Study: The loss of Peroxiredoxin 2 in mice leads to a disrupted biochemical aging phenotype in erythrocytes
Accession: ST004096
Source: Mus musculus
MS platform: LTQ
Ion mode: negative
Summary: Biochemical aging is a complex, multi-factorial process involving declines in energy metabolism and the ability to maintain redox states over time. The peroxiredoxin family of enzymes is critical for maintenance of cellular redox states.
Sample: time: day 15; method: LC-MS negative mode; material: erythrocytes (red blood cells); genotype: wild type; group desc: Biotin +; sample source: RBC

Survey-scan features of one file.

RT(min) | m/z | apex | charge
6.26 | 772.6 | 3.2e3 | -
6.26 | 679.0 | 3.2e3 | -
6.26 | 156.4 | 2.7e3 | -
6.26 | 707.8 | 2.2e3 | -
6.27 | 372.9 | 1.3e4 | -
6.27 | 662.9 | 1.1e4 | -
6.27 | 808.1 | 1.0e4 | 1
6.27 | 206.2 | 6.1e3 | -
6.27 | 380.7 | 5.1e3 | -
6.27 | 374.8 | 4.8e3 | -
6.27 | 426.5 | 4.4e3 | -
6.27 | 570.6 | 4.3e3 | -
6.27 | 442.3 | 4.0e3 | -
6.27 | 337.3 | 3.4e3 | -
6.27 | 537.3 | 3.1e3 | -
6.27 | 495.3 | 2.8e3 | -
6.27 | 335.4 | 2.7e3 | -
6.27 | 383.4 | 2.4e3 | -
6.27 | 933.0 | 1.5e3 | -
6.28 | 425.2 | 9.1e3 | -
6.28 | 340.5 | 6.7e3 | -
6.28 | 430.8 | 5.1e3 | -
6.28 | 476.9 | 4.9e3 | -
6.28 | 272.4 | 4.9e3 | -
6.28 | 590.6 | 4.5e3 | 1
6.28 | 369.3 | 3.8e3 | -
6.28 | 110.2 | 3.2e3 | -
6.28 | 492.9 | 3.1e3 | -
6.28 | 397.5 | 3.0e3 | -
6.28 | 816.4 | 1.9e3 | -
6.28 | 829.3 | 1.7e3 | -
6.28 | 398.8 | 1.3e4 | -
6.28 | 330.5 | 8.1e3 | -
6.28 | 280.4 | 7.7e3 | -
6.28 | 385.7 | 3.6e3 | -
6.29 | 844.9 | 3.7e3 | -
6.29 | 435.6 | 3.2e3 | -
6.29 | 273.3 | 3.0e3 | -
6.29 | 868.3 | 2.7e3 | -
6.29 | 490.9 | 2.4e3 | -
